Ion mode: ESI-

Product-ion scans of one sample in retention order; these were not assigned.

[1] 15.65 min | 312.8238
<mzs>126.9046 271.0518</mzs>
<intensities>100 9</intensities>

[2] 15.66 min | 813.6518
<mzs>813.6471 531.3829 419.2568 395.3914 152.9955 283.2644 417.2426 632.5991 447.2901 437.2676 281.2488 633.6035 549.3938 532.3863 503.3519 367.3602 729.5416 311.2949 393.3724 365.3438 521.3634 445.2714 396.3949 420.2613 284.2669 309.2804 530.3706 730.5487 550.3972 113.0234 101.0250 731.5612 438.2705 634.6097 391.2274 143.0347</mzs>
<intensities>100 21 19 15 12 11 8 8 8 7 7 7 7 6 6 6 5 4 4 4 4 3 3 3 3 3 3 2 2 2 2 2 2 2 2 2</intensities>

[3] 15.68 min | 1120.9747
<mzs>1120.9738 808.6699 826.6800 827.6848 809.6755 798.6490 780.6380 781.6395 799.6531 828.6898 283.2644 836.7037 810.6716 311.2943 1062.9327 854.7106 646.6188 1064.9191 800.6577 837.7058 618.5845 782.6478 113.0249 383.3528 1063.9327 339.3281 855.7177 1064.8969 829.7005 752.6118 281.2505 337.3123 778.6601 255.2335 309.2797 355.3230</mzs>
<intensities>100 36 32 25 24 22 18 16 14 9 8 8 6 6 6 6 6 5 5 5 4 4 4 4 4 4 3 3 3 3 3 3 2 2 2 2</intensities>

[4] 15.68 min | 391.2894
<mzs>255.2337 331.2672 256.2353 152.9971 313.2568 332.2724</mzs>
<intensities>100 18 18 6 6 5</intensities>

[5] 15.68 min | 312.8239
<mzs>126.9046 271.0521</mzs>
<intensities>100 14</intensities>

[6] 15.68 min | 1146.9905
<mzs>1146.9904 798.6496 1090.9648 808.6694 826.6786 780.6376 827.6850 824.6629 806.6535 781.6427 809.6750 1074.8904 799.6565 825.6689 807.6583 1075.8926 782.6495 365.3436 810.6759 339.3243 800.6545 618.5815 337.3114 355.3224 1089.9535 1088.9443 113.0248 828.6789 646.6162 283.2656 383.3548 125.0237 644.6004 382.3407 1128.9546 783.6438</mzs>
<intensities>100 22 20 20 18 17 15 15 14 13 12 11 10 10 8 7 5 4 4 3 3 3 3 3 3 3 3 3 3 2 2 2 2 2 2 2</intensities>

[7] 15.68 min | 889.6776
<mzs>828.6879 889.6758 831.6609 829.6949 832.6625 833.6603 741.6103 699.5625 700.5670 798.6469 799.6512 648.6208 827.6853 800.6652 742.6113 255.2343 830.7056 826.6764 817.6823 830.6873 812.6627 831.8649 801.6758 701.5666</mzs>
<intensities>100 88 79 63 59 19 17 16 10 9 9 9 9 8 8 8 6 5 5 5 5 5 5 4</intensities>

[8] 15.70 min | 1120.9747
<mzs>1120.9735 826.6811 808.6702 780.6383 809.6734 798.6487 827.6841 781.6408 799.6507 828.6866 810.6764 646.6158 854.7117 800.6604 836.7000 383.3541 311.2955 283.2647 782.6431 837.7055 618.5848 1062.9346 113.0244 855.7142 770.6204 647.6186 339.3258 1064.9142 143.0344 811.6816 161.0449 674.6488 1063.9374 771.6191 255.2322 355.3239</mzs>
<intensities>100 30 28 21 20 20 19 12 10 9 7 6 6 5 5 5 4 4 4 4 4 3 3 3 3 3 3 3 2 2 2 2 2 2 2 2</intensities>

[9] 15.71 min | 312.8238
<mzs>126.9046 271.0514</mzs>
<intensities>100 12</intensities>

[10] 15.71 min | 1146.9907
<mzs>1146.9899 826.6775 780.6381 808.6680 798.6496 824.6660 806.6556 781.6423 1090.9636 809.6743 799.6540 827.6837 807.6590 825.6698 1074.8889 1075.8903 810.6728 365.3427 828.6863 800.6550 113.0242 646.6164 618.5879 143.0348 283.2632 782.6392 383.3520 339.3279 644.6026 161.0453 647.6189 355.3236 366.3438 796.6710 1129.9680 381.3372</mzs>
<intensities>100 25 24 24 24 19 16 16 13 12 12 12 10 10 9 6 6 5 5 5 4 4 4 4 4 4 3 3 3 3 3 2 2 2 2 2</intensities>

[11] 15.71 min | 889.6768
<mzs>828.6870 889.6749 831.6602 829.6917 832.6595 833.6610 830.6975 699.5635 741.6124 827.6876 700.5631 798.6426 832.8135 800.6677 255.2323 742.6170 648.6282 813.6745 647.6196 801.6664 743.6132 701.5636 831.7037 101.0230 818.6847 799.6532 649.6286 429.7988</mzs>
<intensities>100 100 84 81 48 20 20 19 14 12 11 10 9 9 8 7 7 7 6 6 6 6 5 5 5 4 4 4</intensities>

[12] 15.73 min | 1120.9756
<mzs>1120.9742 808.6699 826.6809 809.6728 798.6491 780.6380 827.6828 799.6519 781.6421 836.7004 828.6844 810.6769 854.7148 383.3544 311.2961 782.6457 855.7131 646.6134 113.0237 837.7076 618.5869 283.2637 800.6562 770.6176 647.6214 752.6100 339.3257 1064.9155 1063.9327 829.6928 143.0342 355.3255 1062.9263 826.8467 811.6771 778.6643</mzs>
<intensities>100 35 34 25 22 21 17 12 12 7 7 6 6 5 5 5 5 4 4 4 3 3 3 3 3 3 3 2 2 2 2 2 2 2 2 1</intensities>

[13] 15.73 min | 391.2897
<mzs>255.2326 256.2362 331.2682 152.9960 313.2581 332.2704 349.3415</mzs>
<intensities>100 30 15 13 9 7 6</intensities>

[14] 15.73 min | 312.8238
<mzs>126.9046 271.0517</mzs>
<intensities>100 11</intensities>

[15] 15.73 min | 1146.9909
<mzs>1146.9894 808.6700 826.6800 780.6375 798.6503 824.6674 827.6836 806.6520 809.6732 799.6537 781.6415 807.6570 1090.9617 825.6682 828.6845 113.0238 810.6827 646.6181 800.6589 644.6025 337.3124 782.6476 1074.8864 365.3427 383.3525 618.5833 355.3199 339.3252 381.3364 779.6312 1128.9640 143.0348 1075.8885 161.0451 778.6287 796.6452</mzs>
<intensities>100 25 24 22 21 16 16 15 15 14 10 10 10 7 5 4 4 4 4 4 3 3 3 3 3 3 3 3 2 2 2 2 2 2 2 2</intensities>

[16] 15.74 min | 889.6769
<mzs>889.6776 828.6877 831.6610 829.6897 832.6681 833.6676 741.6111 648.6277 827.6861 830.6977 699.5643 800.6670 798.6468 700.5665 831.8058 799.6515 742.6122 178.8822</mzs>
<intensities>100 93 63 46 44 24 12 11 10 10 9 8 7 7 6 5 5 5</intensities>

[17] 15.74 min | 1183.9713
<mzs>1183.9706 1122.9796 1123.9835 1124.9843 810.6783 809.6712 827.6844 1121.9854 800.6529 808.6695 826.6771 1092.9435 1093.9480 828.6891 782.6441 799.6536 801.6647 781.6403 829.6975</mzs>
<intensities>100 37 29 7 6 5 4 4 3 3 3 3 3 3 3 2 2 2 2</intensities>

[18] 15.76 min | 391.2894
<mzs>255.2328 256.2367 331.2702 332.2716 314.2635 313.2557 152.9953 195.0645</mzs>
<intensities>100 15 13 6 5 5 5 4</intensities>

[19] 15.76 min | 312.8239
<mzs>126.9046 271.0515</mzs>
<intensities>100 10</intensities>

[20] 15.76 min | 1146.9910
<mzs>1146.9893 808.6696 826.6810 780.6367 798.6464 827.6848 824.6657 806.6549 809.6733 807.6559 781.6450 799.6494 1090.9645 825.6720 828.6921 365.3421 337.3131 782.6455 810.6752 800.6582 646.6174 644.5989 339.3259 383.3541 854.7112 113.0242 647.6169 355.3209 143.0338 796.6392 1075.8918 836.7005 619.5889 161.0466 381.3367 1129.9583</mzs>
<intensities>100 23 22 21 17 16 15 14 12 11 10 9 8 8 6 4 4 4 4 3 3 3 3 3 3 2 2 2 2 2 2 2 2 2 2 2</intensities>

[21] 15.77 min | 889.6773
<mzs>828.6890 889.6751 829.6933 831.6622 832.6631 833.6681 699.5654 830.7018 741.6131 827.6809 800.6618 648.6270 700.5674 742.6179 817.6886 255.2342 646.6168</mzs>
<intensities>100 88 60 55 42 23 20 13 12 12 9 8 8 8 7 6 5</intensities>

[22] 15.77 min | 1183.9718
<mzs>1183.9707 1123.9857 1122.9801 1124.9901 827.6812 810.6743 809.6714 828.6862 1093.9395 826.6800 1092.9423 1121.9728 808.6649 800.6530 799.6524 782.6445 811.6808 1125.9908 783.6589 1126.9207 829.6897 780.6366</mzs>
<intensities>100 40 34 10 6 5 5 5 3 3 3 3 3 3 2 2 2 2 2 2 2 2</intensities>

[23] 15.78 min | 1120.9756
<mzs>1120.9740 826.6790 808.6694 780.6386 809.6729 827.6837 798.6486 799.6524 781.6404 854.7112 828.6884 810.6743 836.7028 646.6152 855.7122 383.3550 837.7014 311.2969 782.6463 800.6591 339.3273 113.0237 647.6218 618.5870 752.6056 355.3231 143.0348 811.6796 283.2641 325.3111 384.3576 1064.9171 838.7110 664.6260 771.6253 753.6128</mzs>
<intensities>100 33 29 23 23 22 20 12 12 7 7 7 6 6 6 6 5 5 4 4 4 3 3 3 3 3 2 2 2 2 2 2 2 2 2 2</intensities>

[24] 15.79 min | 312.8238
<mzs>126.9046 271.0522</mzs>
<intensities>100 13</intensities>

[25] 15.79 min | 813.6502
<mzs>813.6424 419.2564 283.2652 531.3805 395.3898 152.9952 437.2687 417.2431 549.3954 632.6010 311.2952 503.3535 281.2489 396.3937 729.5468 367.3609 633.6041 757.5741 420.2609 529.3672 532.3874 393.3770 550.3985 521.3609 447.2893 634.6066 365.3418 435.2540 730.5494 113.0238 282.2504 309.2774 391.2307 731.5632 89.0249 101.0255</mzs>
<intensities>100 17 15 14 14 13 10 9 9 6 6 5 5 5 5 4 4 4 4 3 3 3 3 3 3 3 3 3 2 2 2 2 2 2 2 2</intensities>

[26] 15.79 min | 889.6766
<mzs>828.6885 889.6753 829.6976 831.6619 832.6615 833.6689 699.5635 827.6820 830.7020 741.6118 798.6473 799.6461 826.6803 817.6823 648.6200 800.6659 179.0565 811.6174 812.6799 413.3322 818.5679 283.2626 143.0346</mzs>
<intensities>100 77 63 56 43 21 18 14 14 12 10 9 7 7 6 6 6 5 5 5 5 4 4</intensities>

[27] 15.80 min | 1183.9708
<mzs>1183.9709 1122.9814 1123.9868 1124.9865 1092.9406 810.6779 809.6734 800.6554 1121.9784 808.6688 1093.9452 827.6858 828.6896 1125.9958 826.6833 782.6539 781.6449 1127.9113 1126.9875 799.6617 802.6633 797.6494 811.6892 1126.9192 783.6465 1120.9637</mzs>
<intensities>100 34 27 7 5 5 5 4 4 3 3 3 3 3 3 3 2 2 2 2 2 2 2 2 1 1</intensities>

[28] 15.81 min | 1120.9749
<mzs>1120.9757 808.6696 826.6800 798.6492 809.6748 780.6391 827.6833 799.6525 781.6402 646.6167 854.7136 828.6913 311.2953 782.6477 836.7049 383.3557 810.6771 837.7055 800.6555 855.7137 618.5856 339.3275 283.2640 770.6124 113.0238 647.6211 838.7070 752.6061 355.3222 811.6828 856.7247 664.6265 255.2328 1050.8820 619.5895 161.0473</mzs>
<intensities>100 34 31 22 22 21 19 11 11 7 7 7 6 6 6 5 5 5 4 4 4 3 3 3 3 3 3 3 2 2 2 2 2 2 2 1</intensities>

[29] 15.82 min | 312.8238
<mzs>126.9046 271.0518</mzs>
<intensities>100 13</intensities>

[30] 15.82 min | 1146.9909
<mzs>1146.9913 808.6695 809.6751 826.6814 1090.9624 806.6507 824.6667 798.6516 780.6392 827.6849 825.6701 807.6542 781.6435 799.6506 810.6798 646.6138 644.6044 800.6625 828.6917 337.3105 782.6555 355.3202 365.3427 143.0339 836.6918 1074.8748 113.0254 383.3518 855.7163 381.3386 778.6183 618.5853 797.6390 864.5897 647.6235 796.6837</mzs>
<intensities>100 26 19 16 16 15 14 14 14 12 10 9 9 8 6 5 5 5 5 5 5 4 3 3 3 3 3 3 2 2 2 2 2 2 2 2</intensities>

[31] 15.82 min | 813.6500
<mzs>813.6449 531.3830 395.3903 419.2573 283.2648 152.9954 437.2655 633.6032 532.3860 281.2507 549.3945 367.3601 632.5995 447.2907 729.5468 396.3943 503.3495 113.0235 731.5599 529.3655 521.3611 309.2809 393.3741 417.2428 634.6016 420.2594 743.6140 311.2974 445.2693 550.3979 101.0235 435.2530 365.3447 465.2967 530.3693 504.3559</mzs>
<intensities>100 19 18 17 17 14 8 8 8 7 7 6 6 5 5 5 5 4 4 4 4 4 3 3 3 3 3 3 3 2 2 2 2 2 2 2</intensities>

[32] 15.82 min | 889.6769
<mzs>828.6875 889.6745 829.6918 831.6601 832.6652 830.6933 833.6551 699.5648 741.6112 798.6415 800.6671 827.6823 649.6292 818.5806 799.6511 830.7981 648.6153 812.6679</mzs>
<intensities>100 90 70 42 30 20 10 9 8 8 8 8 6 6 5 5 5 4</intensities>

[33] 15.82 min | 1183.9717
<mzs>1183.9689 1122.9799 1123.9857 1125.0006 828.6888 810.6787 827.6844 809.6751 1092.9387 1121.9647 808.6709 1093.9471 782.6446 283.2652 800.6623 801.6595 829.6916 811.6807 781.6409 1124.1570 1126.9734 806.6558 1094.9449 1095.9698 783.6619 312.3073 799.6444 1125.1282</mzs>
<intensities>100 30 30 9 6 5 5 5 4 4 3 3 3 3 3 2 2 2 2 2 2 2 2 2 1 1 1 1</intensities>

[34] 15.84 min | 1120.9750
<mzs>1120.9757 808.6700 826.6798 780.6380 798.6489 809.6742 827.6838 781.6403 828.6879 799.6521 782.6519 810.6782 311.2958 836.6953 800.6596 1064.9150 339.3272 283.2654 337.3115 855.7124 113.0241 854.7159 837.7078 646.6114 811.6882 383.3544 1063.9222 365.3453 829.7007 618.5847 255.2334 801.6693 143.0348 647.6244 838.7130 355.3225</mzs>
<intensities>100 37 33 27 23 20 19 14 12 12 8 8 8 8 7 6 6 6 6 6 5 5 5 5 5 4 4 4 3 3 3 3 3 3 3 3</intensities>

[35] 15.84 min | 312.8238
<mzs>126.9046 271.0516</mzs>
<intensities>100 12</intensities>

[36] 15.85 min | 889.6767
<mzs>828.6886 889.6749 829.6936 831.6589 832.6688 830.6959 833.6601 826.6836 799.6486 699.5567 648.6283 741.6139 827.6734 800.6765 649.6348 742.6103 800.6465 647.6214 818.5697 666.6407 496.4135</mzs>
<intensities>100 90 58 35 29 18 17 10 8 8 8 7 6 6 6 5 5 5 5 4 4</intensities>

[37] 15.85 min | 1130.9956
<mzs>339.3274 1130.9949 808.6712 790.6629 337.3113 810.6816 809.6736 791.6643 646.6166 365.3431 340.3310 792.6731 143.0356 794.6522 367.3581 338.3142 366.3432 812.6635 793.6746 647.6157 811.6714 794.6811 781.6392 764.6350</mzs>
<intensities>100 50 47 34 32 29 27 25 17 15 14 12 9 8 8 8 6 6 6 5 5 5 5 4</intensities>

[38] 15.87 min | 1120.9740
<mzs>1120.9731 826.6806 808.6729 827.6852 809.6745 283.2642 798.6466 780.6373 782.6507 800.6610 799.6552 781.6394 311.2960 810.6782 337.3113 255.2335 365.3443 828.6923 836.6991 646.6175 161.0449 854.7131 339.3258 855.7122 310.2872 811.6918 783.6536 1063.9222 837.7056 383.3532 1064.9056 619.5888 770.6169 384.3557 281.2493 1050.8907</mzs>
<intensities>100 39 30 22 21 21 20 19 14 12 12 12 11 11 10 9 9 8 8 7 7 6 6 5 5 5 5 4 4 4 4 4 4 4 4 3</intensities>

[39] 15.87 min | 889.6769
<mzs>828.6891 889.6758 829.6912 831.6581 832.6647 830.7002 699.5626 700.5626 833.6637 741.6052 827.6837 800.6641 648.6176</mzs>
<intensities>100 80 49 44 28 19 13 10 8 7 6 5 4</intensities>

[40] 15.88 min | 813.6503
<mzs>813.6458 531.3830 419.2557 395.3907 152.9961 283.2634 632.6009 729.5426 417.2429 281.2474 633.6063 445.2745 549.3953 447.2886 367.3575 284.2678 730.5473 393.3765 437.2691 532.3840 418.2478 420.2617 396.3959 503.3514 311.2952 101.0233 529.3652 550.4007 732.5619 309.2793 731.5574 521.3609 501.3385 465.3104 634.6070 143.0350</mzs>
<intensities>100 21 17 12 11 9 9 7 7 6 6 6 5 5 5 4 4 4 4 3 3 3 3 3 3 3 3 2 2 2 2 2 2 2 2 2</intensities>
